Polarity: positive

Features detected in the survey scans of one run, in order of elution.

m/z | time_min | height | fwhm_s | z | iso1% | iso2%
254.069 | 8.33 | 9.0e4 | 12 | - | - | -
228.123 | 8.33 | 8.7e4 | 29 | - | - | -
412.065 | 8.33 | 8.3e4 | 16 | - | - | -
386.109 | 8.33 | 7.6e4 | 16 | - | - | -
276.090 | 8.33 | 7.4e4 | 12 | - | - | -
240.142 | 8.33 | 7.2e4 | 37 | - | - | -
218.066 | 8.33 | 7.2e4 | 12 | - | - | -
463.031 | 8.33 | 6.6e4 | 10 | - | - | -
455.045 | 8.33 | 6.4e4 | 9 | - | - | -
187.041 | 8.33 | 6.3e4 | 9 | - | - | -
162.040 | 8.36 | 5.0e5 | 26 | - | - | -
472.110 | 8.36 | 4.7e5 | 15 | 1 | 21 | -
400.125 | 8.36 | 3.9e5 | 24 | 1 | 15 | -
333.092 | 8.36 | 3.0e5 | 15 | - | - | -
337.019 | 8.36 | 2.6e5 | 16 | - | - | -
235.092 | 8.36 | 2.4e5 | 18 | - | - | -
261.060 | 8.36 | 2.4e5 | 26 | - | - | -
304.052 | 8.36 | 2.0e5 | 22 | - | - | -
239.066 | 8.36 | 2.0e5 | 15 | - | - | -
366.139 | 8.36 | 1.8e5 | 28 | - | - | -
183.076 | 8.36 | 1.6e5 | 16 | - | - | -
760.582 | 8.36 | 1.6e5 | 88 | - | - | -
305.097 | 8.36 | 1.5e5 | 28 | - | - | -
235.062 | 8.36 | 1.5e5 | 15 | - | - | -
380.111 | 8.36 | 1.5e5 | 12 | - | - | -
153.066 | 8.36 | 1.3e5 | 23 | - | - | -
244.081 | 8.36 | 1.3e5 | 15 | - | - | -
446.074 | 8.36 | 1.2e5 | 21 | - | - | -
488.069 | 8.36 | 1.2e5 | 10 | - | - | -
285.013 | 8.36 | 1.1e5 | 18 | - | - | -
200.055 | 8.36 | 1.0e5 | 24 | - | - | -
472.239 | 8.36 | 9.6e4 | 10 | - | - | -
260.076 | 8.36 | 9.3e4 | 24 | - | - | -
399.128 | 8.36 | 9.1e4 | 21 | - | - | -
128.071 | 8.36 | 6.9e4 | 13 | - | - | -
228.099 | 8.36 | 6.4e4 | 31 | - | - | -
342.102 | 8.36 | 5.5e4 | 22 | - | - | -
703.572 | 8.36 | 4.9e4 | 37 | - | - | -
201.087 | 8.38 | 3.0e5 | 19 | - | - | -
248.076 | 8.38 | 2.9e5 | 29 | - | - | -
447.072 | 8.38 | 2.2e5 | 19 | - | - | -
318.026 | 8.38 | 1.6e5 | 19 | - | - | -
224.076 | 8.38 | 1.4e5 | 34 | - | - | -
190.071 | 8.38 | 1.0e5 | 13 | - | - | -
136.062 | 8.38 | 9.7e4 | 15 | - | - | -
326.124 | 8.38 | 9.4e4 | 16 | - | - | -
181.008 | 8.38 | 8.4e4 | 15 | - | - | -
229.082 | 8.38 | 8.2e4 | 41 | - | - | -
372.093 | 8.38 | 8.2e4 | 13 | - | - | -
319.124 | 8.38 | 7.9e4 | 12 | - | - | -
220.095 | 8.38 | 5.8e4 | 6 | - | - | -
302.052 | 8.41 | 5.2e5 | 21 | - | - | -
287.087 | 8.41 | 7.7e4 | 34 | - | - | -
463.046 | 8.41 | 6.6e4 | 13 | - | - | -
325.031 | 8.43 | 2.5e5 | 28 | - | - | -
230.006 | 8.43 | 1.6e5 | 15 | - | - | -
428.119 | 8.43 | 7.3e4 | 35 | - | - | -
320.078 | 8.46 | 4.4e5 | 12 | - | - | -
189.196 | 8.46 | 3.8e5 | 37 | - | - | -
166.090 | 8.46 | 3.5e5 | 15 | - | - | -
332.075 | 8.46 | 3.1e5 | 15 | - | - | -
245.113 | 8.46 | 2.5e5 | 25 | - | - | -
401.213 | 8.46 | 2.2e5 | 18 | - | - | -
346.124 | 8.46 | 2.2e5 | 9 | - | - | -
223.092 | 8.46 | 1.9e5 | 22 | - | - | -
164.055 | 8.46 | 1.9e5 | 22 | - | - | -
200.016 | 8.46 | 1.9e5 | 29 | - | - | -
376.065 | 8.46 | 1.9e5 | 12 | - | - | -
291.068 | 8.46 | 1.8e5 | 9 | - | - | -
295.113 | 8.46 | 1.8e5 | 31 | - | - | -
248.016 | 8.46 | 1.8e5 | 10 | - | - | -
233.113 | 8.46 | 1.8e5 | 38 | - | - | -
217.070 | 8.46 | 1.3e5 | 26 | - | - | -
216.086 | 8.46 | 1.3e5 | 37 | - | - | -
163.071 | 8.46 | 1.1e5 | 35 | - | - | -
161.056 | 8.46 | 9.4e4 | 12 | - | - | -
255.058 | 8.46 | 9.3e4 | 18 | - | - | -
291.118 | 8.46 | 7.5e4 | 28 | - | - | -
313.175 | 8.46 | 7.3e4 | 10 | - | - | -
444.079 | 8.46 | 6.8e4 | 7 | - | - | -
126.019 | 8.46 | 5.7e4 | 12 | - | - | -
342.059 | 8.48 | 4.7e5 | 10 | - | - | -
322.106 | 8.48 | 3.3e5 | 10 | - | - | -
212.087 | 8.48 | 2.2e5 | 24 | - | - | -
319.063 | 8.48 | 2.1e5 | 10 | - | - | -
195.038 | 8.48 | 1.9e5 | 13 | - | - | -
354.084 | 8.48 | 1.7e5 | 26 | - | - | -
225.090 | 8.48 | 1.7e5 | 23 | - | - | -
153.090 | 8.48 | 1.6e5 | 10 | - | - | -
349.087 | 8.48 | 1.6e5 | 21 | - | - | -
323.108 | 8.48 | 1.5e5 | 18 | - | - | -
194.066 | 8.48 | 1.4e5 | 24 | - | - | -
373.117 | 8.48 | 1.3e5 | 6 | - | - | -
420.318 | 8.48 | 1.3e5 | 41 | - | - | -
607.058 | 8.48 | 1.2e5 | 10 | - | - | -
420.074 | 8.48 | 1.0e5 | 10 | - | - | -
273.070 | 8.48 | 1.0e5 | 18 | - | - | -
128.143 | 8.48 | 9.9e4 | 34 | - | - | -
358.054 | 8.48 | 9.5e4 | 10 | - | - | -
315.080 | 8.48 | 8.0e4 | 16 | - | - | -
263.000 | 8.48 | 7.8e4 | 6 | - | - | -
231.061 | 8.48 | 7.7e4 | 29 | - | - | -
233.076 | 8.51 | 5.1e5 | 31 | - | - | -
448.050 | 8.51 | 4.7e5 | 10 | - | - | -
499.056 | 8.51 | 4.5e5 | 10 | - | - | -
342.043 | 8.51 | 4.5e5 | 10 | - | - | -
178.035 | 8.51 | 4.5e5 | 28 | - | - | -
278.086 | 8.51 | 4.4e5 | 29 | - | - | -
179.040 | 8.51 | 4.1e5 | 10 | - | - | -
277.128 | 8.51 | 3.3e5 | 13 | - | - | -
501.053 | 8.51 | 3.3e5 | 10 | - | - | -
130.050 | 8.51 | 2.9e5 | 29 | - | - | -
215.066 | 8.51 | 2.8e5 | 19 | - | - | -
393.049 | 8.51 | 2.7e5 | 9 | - | - | -
192.087 | 8.51 | 2.6e5 | 16 | - | - | -
329.005 | 8.51 | 2.5e5 | 32 | - | - | -
283.049 | 8.51 | 2.3e5 | 10 | - | - | -
266.087 | 8.51 | 2.1e5 | 22 | - | - | -
442.059 | 8.51 | 2.1e5 | 10 | - | - | -
157.013 | 8.51 | 1.8e5 | 9 | - | - | -
347.058 | 8.51 | 1.8e5 | 10 | - | - | -
308.090 | 8.51 | 1.8e5 | 12 | - | - | -
450.047 | 8.51 | 1.7e5 | 10 | - | - | -
464.081 | 8.51 | 1.6e5 | 12 | - | - | -
660.063 | 8.51 | 1.6e5 | 10 | - | - | -
301.052 | 8.51 | 1.6e5 | 9 | - | - | -
358.033 | 8.51 | 1.5e5 | 12 | - | - | -
503.050 | 8.51 | 1.5e5 | 9 | - | - | -
236.113 | 8.51 | 1.4e5 | 18 | - | - | -
336.073 | 8.51 | 1.3e5 | 12 | - | - | -
359.038 | 8.51 | 1.2e5 | 10 | - | - | -
79.229 | 8.51 | 1.2e5 | 7 | - | - | -
327.079 | 8.51 | 1.1e5 | 9 | - | - | -
364.067 | 8.51 | 1.1e5 | 7 | - | - | -
79.450 | 8.51 | 1.1e5 | 10 | - | - | -
319.081 | 8.51 | 9.6e4 | 7 | - | - | -
407.081 | 8.51 | 9.2e4 | 22 | - | - | -
618.107 | 8.51 | 7.4e4 | 12 | - | - | -
258.060 | 8.51 | 7.3e4 | 40 | - | - | -
289.040 | 8.51 | 7.1e4 | 12 | - | - | -
157.061 | 8.51 | 6.7e4 | 13 | - | - | -
324.034 | 8.51 | 6.4e4 | 12 | - | - | -
177.043 | 8.53 | 4.0e5 | 10 | - | - | -
158.045 | 8.53 | 3.7e5 | 9 | - | - | -
265.103 | 8.53 | 3.7e5 | 28 | - | - | -
290.055 | 8.53 | 3.6e5 | 9 | - | - | -
128.034 | 8.53 | 3.6e5 | 12 | - | - | -
285.046 | 8.53 | 3.6e5 | 10 | - | - | -
314.084 | 8.53 | 3.4e5 | 9 | - | - | -
707.074 | 8.53 | 3.4e5 | 10 | - | - | -
497.059 | 8.53 | 3.4e5 | 10 | - | - | -
231.097 | 8.53 | 3.3e5 | 18 | - | - | -
194.085 | 8.53 | 3.0e5 | 29 | - | - | -
307.082 | 8.53 | 3.0e5 | 9 | - | - | -
410.109 | 8.53 | 2.9e5 | 19 | - | - | -
391.052 | 8.53 | 2.8e5 | 10 | - | - | -
140.034 | 8.53 | 2.7e5 | 9 | - | - | -
129.018 | 8.53 | 2.6e5 | 9 | - | - | -
191.102 | 8.53 | 2.6e5 | 10 | - | - | -
287.043 | 8.53 | 2.4e5 | 10 | - | - | -
382.133 | 8.53 | 2.3e5 | 12 | - | - | -
180.050 | 8.53 | 2.0e5 | 9 | - | - | -
312.037 | 8.53 | 2.0e5 | 7 | - | - | -
228.090 | 8.53 | 2.0e5 | 13 | - | - | -
721.053 | 8.53 | 1.9e5 | 10 | - | - | -
175.024 | 8.53 | 1.9e5 | 7 | - | - | -
213.094 | 8.53 | 1.8e5 | 28 | - | - | -
233.026 | 8.53 | 1.6e5 | 9 | - | - | -
111.008 | 8.53 | 1.6e5 | 12 | - | - | -
495.062 | 8.53 | 1.4e5 | 10 | - | - | -
181.037 | 8.53 | 1.4e5 | 9 | - | - | -
658.066 | 8.53 | 1.4e5 | 9 | - | - | -
159.040 | 8.53 | 1.3e5 | 7 | - | - | -
189.051 | 8.53 | 1.3e5 | 12 | - | - | -
194.102 | 8.53 | 1.3e5 | 25 | - | - | -
398.092 | 8.53 | 1.2e5 | 18 | - | - | -
190.082 | 8.53 | 1.1e5 | 12 | - | - | -
344.041 | 8.53 | 1.1e5 | 9 | - | - | -
250.987 | 8.53 | 1.1e5 | 21 | - | - | -
415.119 | 8.53 | 1.1e5 | 7 | - | - | -
341.063 | 8.53 | 1.0e5 | 9 | - | - | -
147.076 | 8.53 | 1.0e5 | 28 | - | - | -
387.144 | 8.53 | 9.3e4 | 7 | - | - | -
130.061 | 8.53 | 9.0e4 | 13 | - | - | -
251.095 | 8.53 | 9.0e4 | 28 | - | - | -
274.091 | 8.56 | 5.2e5 | 21 | - | - | -
124.073 | 8.56 | 5.2e5 | 9 | - | - | -
143.045 | 8.56 | 4.5e5 | 41 | - | - | -
249.108 | 8.56 | 4.4e5 | 58 | - | - | -
310.124 | 8.56 | 3.0e5 | 9 | - | - | -
162.076 | 8.56 | 2.9e5 | 22 | - | - | -
117.113 | 8.56 | 2.5e5 | 12 | - | - | -
256.263 | 8.56 | 2.5e5 | 12 | - | - | -
276.195 | 8.56 | 2.4e5 | 34 | - | - | -
213.048 | 8.56 | 2.3e5 | 12 | - | - | -
328.113 | 8.56 | 2.3e5 | 10 | - | - | -
84.044 | 8.56 | 2.0e5 | 21 | - | - | -
395.046 | 8.56 | 2.0e5 | 10 | - | - | -
264.088 | 8.56 | 2.0e5 | 10 | - | - | -
129.102 | 8.56 | 1.9e5 | 92 | - | - | -
113.035 | 8.56 | 1.9e5 | 10 | - | - | -
410.073 | 8.56 | 1.8e5 | 16 | - | - | -
139.050 | 8.56 | 1.7e5 | 24 | - | - | -
613.152 | 8.56 | 1.7e5 | 15 | - | - | -
284.294 | 8.56 | 1.7e5 | 10 | - | - | -
331.076 | 8.56 | 1.6e5 | 9 | - | - | -
258.044 | 8.56 | 1.4e5 | 9 | - | - | -
189.985 | 8.56 | 1.4e5 | 13 | - | - | -
124.079 | 8.56 | 1.4e5 | 6 | - | - | -
113.107 | 8.56 | 1.3e5 | 65 | - | - | -
329.118 | 8.56 | 1.3e5 | 13 | - | - | -
207.097 | 8.56 | 1.2e5 | 12 | - | - | -
342.102 | 8.56 | 1.1e5 | 7 | - | - | -
332.113 | 8.56 | 1.1e5 | 9 | - | - | -
317.181 | 8.56 | 1.0e5 | 9 | - | - | -
161.092 | 8.56 | 9.7e4 | 7 | - | - | -
159.186 | 8.56 | 7.5e4 | 40 | - | - | -
190.050 | 8.56 | 7.3e4 | 242 | - | - | -
383.217 | 8.56 | 6.3e4 | 16 | - | - | -
367.098 | 8.58 | 4.4e5 | 7 | - | - | -
88.112 | 8.58 | 4.4e5 | 16 | - | - | -
332.146 | 8.58 | 4.1e5 | 13 | - | - | -
132.060 | 8.58 | 4.0e5 | 6 | - | - | -
375.198 | 8.58 | 2.7e5 | 10 | - | - | -
285.995 | 8.58 | 1.9e5 | 9 | - | - | -
157.074 | 8.58 | 1.9e5 | 13 | - | - | -
226.180 | 8.58 | 1.9e5 | 82 | - | - | -
372.108 | 8.58 | 1.8e5 | 7 | - | - | -
316.118 | 8.58 | 1.8e5 | 7 | - | - | -
315.134 | 8.58 | 1.5e5 | 7 | - | - | -
276.088 | 8.58 | 1.0e5 | 9 | - | - | -
88.060 | 8.58 | 1.0e5 | 10 | - | - | -
144.066 | 8.58 | 1.0e5 | 50 | - | - | -
371.315 | 8.58 | 1.0e5 | 60 | - | - | -
306.081 | 8.58 | 7.3e4 | 32 | - | - | -
164.091 | 8.60 | 4.4e5 | 15 | - | - | -
311.108 | 8.60 | 3.9e5 | 12 | - | - | -
132.106 | 8.60 | 2.7e5 | 18 | - | - | -
204.063 | 8.60 | 1.5e5 | 18 | - | - | -
120.071 | 8.60 | 1.2e5 | 7 | - | - | -
355.146 | 8.60 | 7.4e4 | 10 | - | - | -
308.012 | 8.60 | 5.0e4 | 7 | - | - | -
349.117 | 8.63 | 2.8e5 | 27 | - | - | -
132.025 | 8.63 | 2.5e5 | 15 | - | - | -
132.059 | 8.63 | 1.6e5 | 10 | - | - | -
249.119 | 8.63 | 1.6e5 | 19 | - | - | -
394.133 | 8.63 | 1.5e5 | 13 | - | - | -
379.097 | 8.63 | 1.4e5 | 7 | - | - | -
256.984 | 8.63 | 1.3e5 | 16 | - | - | -
136.112 | 8.63 | 1.1e5 | 100 | - | - | -
71.072 | 8.63 | 8.8e4 | 18 | - | - | -
122.071 | 8.63 | 8.0e4 | 28 | - | - | -
421.335 | 8.63 | 6.5e4 | 27 | - | - | -
343.153 | 8.65 | 2.5e5 | 15 | - | - | -
135.096 | 8.65 | 2.1e5 | 15 | - | - | -
304.113 | 8.65 | 1.8e5 | 12 | - | - | -
98.984 | 8.65 | 1.8e5 | 10 | - | - | -
203.074 | 8.65 | 1.3e5 | 15 | - | - | -
167.092 | 8.65 | 1.3e5 | 15 | - | - | -
306.014 | 8.65 | 1.1e5 | 19 | - | - | -
376.175 | 8.65 | 9.3e4 | 13 | - | - | -
142.086 | 8.65 | 6.3e4 | 16 | - | - | -
114.055 | 8.68 | 4.4e5 | 16 | - | - | -
322.124 | 8.68 | 4.1e5 | 12 | - | - | -
347.088 | 8.68 | 1.2e5 | 13 | - | - | -
247.973 | 8.68 | 1.1e5 | 15 | - | - | -
308.123 | 8.68 | 9.3e4 | 12 | - | - | -
202.180 | 8.68 | 7.9e4 | 34 | - | - | -
339.102 | 8.68 | 7.3e4 | 24 | - | - | -
309.227 | 8.68 | 4.7e4 | 24 | - | - | -
247.030 | 8.70 | 1.2e5 | 15 | - | - | -
399.250 | 8.70 | 9.1e4 | 16 | - | - | -
274.273 | 8.70 | 7.0e4 | 21 | - | - | -
401.136 | 8.70 | 6.6e4 | 12 | - | - | -
393.290 | 8.70 | 6.2e4 | 22 | - | - | -
259.107 | 8.73 | 4.6e5 | 18 | - | - | -
292.102 | 8.73 | 3.6e5 | 15 | 1 | 22 | -
332.094 | 8.73 | 3.1e5 | 22 | - | - | -
133.063 | 8.73 | 2.3e5 | 16 | - | - | -
71.073 | 8.73 | 1.9e5 | 13 | - | - | -
380.111 | 8.73 | 1.5e5 | 15 | - | - | -
111.019 | 8.73 | 1.3e5 | 18 | - | - | -
85.039 | 8.73 | 9.4e4 | 13 | - | - | -
165.096 | 8.73 | 9.2e4 | 13 | - | - | -
469.197 | 8.73 | 8.2e4 | 13 | - | - | -
366.131 | 8.73 | 7.7e4 | 7 | - | - | -
75.055 | 8.73 | 7.0e4 | 31 | - | - | -
132.056 | 8.73 | 6.8e4 | 13 | - | - | -
207.124 | 8.73 | 6.8e4 | 19 | - | - | -
257.672 | 8.73 | 5.4e4 | 13 | - | - | -
402.132 | 8.75 | 2.5e5 | 15 | - | - | -
950.710 | 8.75 | 1.2e5 | 7 | - | - | -
515.213 | 8.75 | 9.2e4 | 7 | - | - | -
128.071 | 8.75 | 8.7e4 | 28 | - | - | -
165.051 | 8.75 | 6.1e4 | 22 | - | - | -
334.124 | 8.75 | 4.6e4 | 6 | - | - | -
252.120 | 8.78 | 3.0e5 | 15 | - | - | -
175.072 | 8.78 | 2.4e5 | 13 | - | - | -
176.092 | 8.78 | 2.1e5 | 16 | - | - | -
98.984 | 8.78 | 2.1e5 | 13 | - | - | -
296.065 | 8.78 | 1.1e5 | 15 | - | - | -
313.143 | 8.78 | 1.1e5 | 32 | - | - | -
230.095 | 8.78 | 1.0e5 | 15 | - | - | -
284.106 | 8.78 | 9.8e4 | 12 | - | - | -
239.149 | 8.78 | 9.2e4 | 33 | - | - | -
316.162 | 8.78 | 8.1e4 | 13 | - | - | -
110.289 | 8.78 | 4.5e4 | 10 | - | - | -
112.087 | 8.78 | 4.5e4 | 22 | - | - | -
229.062 | 8.78 | 4.5e4 | 9 | - | - | -
87.092 | 8.78 | 4.0e4 | 21 | - | - | -
336.087 | 8.80 | 4.1e5 | 18 | 1 | 19 | -
499.215 | 8.80 | 2.9e5 | 13 | - | - | -
294.108 | 8.80 | 2.5e5 | 15 | - | - | -
258.087 | 8.80 | 1.9e5 | 15 | - | - | -
405.209 | 8.80 | 1.8e5 | 13 | - | - | -
241.022 | 8.80 | 1.1e5 | 16 | - | - | -
461.358 | 8.80 | 8.6e4 | 32 | - | - | -
362.083 | 8.80 | 8.3e4 | 12 | - | - | -
473.264 | 8.80 | 7.6e4 | 27 | - | - | -
166.062 | 8.80 | 7.0e4 | 13 | - | - | -
176.080 | 8.80 | 6.8e4 | 16 | - | - | -
312.120 | 8.80 | 6.1e4 | 18 | - | - | -
264.079 | 8.80 | 5.7e4 | 16 | - | - | -
217.082 | 8.80 | 5.5e4 | 13 | - | - | -
460.110 | 8.80 | 4.7e4 | 21 | - | - | -
93.059 | 8.80 | 4.7e4 | 12 | - | - | -
167.034 | 8.80 | 4.5e4 | 15 | - | - | -
267.107 | 8.80 | 4.5e4 | 10 | - | - | -
308.133 | 8.82 | 4.6e4 | 13 | - | - | -
257.998 | 8.85 | 2.1e5 | 21 | - | - | -
119.045 | 8.85 | 1.9e5 | 16 | - | - | -
285.105 | 8.85 | 1.1e5 | 13 | - | - | -
721.505 | 8.85 | 8.4e4 | 10 | - | - | -
258.148 | 8.85 | 6.9e4 | 10 | - | - | -
176.077 | 8.85 | 5.2e4 | 9 | - | - | -
366.139 | 8.85 | 4.1e4 | 12 | - | - | -
153.066 | 8.85 | 4.0e4 | 10 | - | - | -
223.092 | 8.87 | 1.7e5 | 16 | - | - | -
230.186 | 8.87 | 7.5e4 | 24 | - | - | -
190.097 | 8.87 | 6.8e4 | 19 | - | - | -
194.102 | 8.87 | 6.5e4 | 9 | - | - | -
361.086 | 8.87 | 6.0e4 | 18 | - | - | -
194.066 | 8.87 | 5.6e4 | 13 | - | - | -
250.111 | 8.87 | 5.1e4 | 12 | - | - | -
488.235 | 8.87 | 4.7e4 | 12 | - | - | -
181.008 | 8.87 | 4.4e4 | 18 | - | - | -
237.108 | 8.90 | 2.2e5 | 12 | - | - | -
230.027 | 8.90 | 1.4e5 | 16 | - | - | -
319.063 | 8.90 | 8.1e4 | 10 | - | - | -
258.224 | 8.90 | 7.2e4 | 9 | - | - | -
253.103 | 8.90 | 6.8e4 | 10 | - | - | -
74.014 | 8.90 | 6.6e4 | 10 | - | - | -
255.008 | 8.90 | 6.6e4 | 22 | - | - | -
141.066 | 8.90 | 6.4e4 | 15 | - | - | -
237.169 | 8.90 | 5.4e4 | 15 | - | - | -
177.160 | 8.90 | 5.1e4 | 25 | - | - | -
147.076 | 8.92 | 4.9e5 | 4 | - | - | -
688.112 | 8.92 | 2.5e5 | 10 | - | - | -
329.145 | 8.92 | 2.2e5 | 18 | - | - | -
177.051 | 8.92 | 1.5e5 | 12 | - | - | -
710.094 | 8.92 | 7.0e4 | 6 | - | - | -
211.019 | 8.92 | 5.1e4 | 12 | - | - | -
376.175 | 8.92 | 4.8e4 | 6 | - | - | -
158.154 | 8.95 | 1.8e5 | 44 | - | - | -
331.139 | 8.95 | 1.2e5 | 18 | - | - | -
290.268 | 8.95 | 9.4e4 | 30 | - | - | -
150.128 | 8.95 | 8.0e4 | 13 | - | - | -
163.133 | 8.95 | 5.3e4 | 15 | - | - | -
113.071 | 8.95 | 4.0e4 | 9 | - | - | -
220.075 | 8.97 | 2.8e5 | 15 | - | - | -
172.152 | 8.97 | 9.8e4 | 172 | - | - | -
224.082 | 8.97 | 7.5e4 | 12 | - | - | -
139.018 | 8.97 | 5.5e4 | 9 | - | - | -
222.097 | 8.97 | 5.2e4 | 9 | - | - | -
124.039 | 8.97 | 4.2e4 | 9 | - | - | -
164.067 | 9.00 | 1.2e5 | 25 | - | - | -
537.165 | 9.00 | 5.4e4 | 13 | - | - | -
123.040 | 9.02 | 1.3e5 | 24 | - | - | -
154.100 | 9.02 | 1.2e5 | 12 | - | - | -
176.139 | 9.02 | 8.4e4 | 15 | - | - | -
153.090 | 9.02 | 7.4e4 | 18 | - | - | -
138.091 | 9.02 | 7.1e4 | 22 | - | - | -
206.126 | 9.05 | 4.2e5 | 9 | - | - | -
152.045 | 9.05 | 3.1e5 | 10 | - | - | -
93.021 | 9.05 | 7.2e4 | 40 | - | - | -
148.024 | 9.07 | 4.9e5 | 20 | - | - | -
192.037 | 9.07 | 2.6e5 | 10 | - | - | -
345.076 | 9.07 | 9.1e4 | 12 | - | - | -
295.139 | 9.10 | 4.6e5 | 10 | - | - | -
359.160 | 9.10 | 2.4e5 | 15 | - | - | -
152.032 | 9.10 | 2.2e5 | 6 | - | - | -
370.052 | 9.10 | 1.6e5 | 13 | - | - | -
186.029 | 9.10 | 1.4e5 | 12 | - | - | -
433.331 | 9.10 | 1.4e5 | 4 | - | - | -
146.165 | 9.10 | 1.2e5 | 7 | - | - | -
317.121 | 9.10 | 1.1e5 | 9 | - | - | -
101.060 | 9.10 | 1.0e5 | 28 | - | - | -
136.062 | 9.12 | 5.0e5 | 23 | - | - | -
130.034 | 9.12 | 2.9e5 | 15 | - | - | -
686.096 | 9.12 | 2.7e5 | 9 | - | - | -
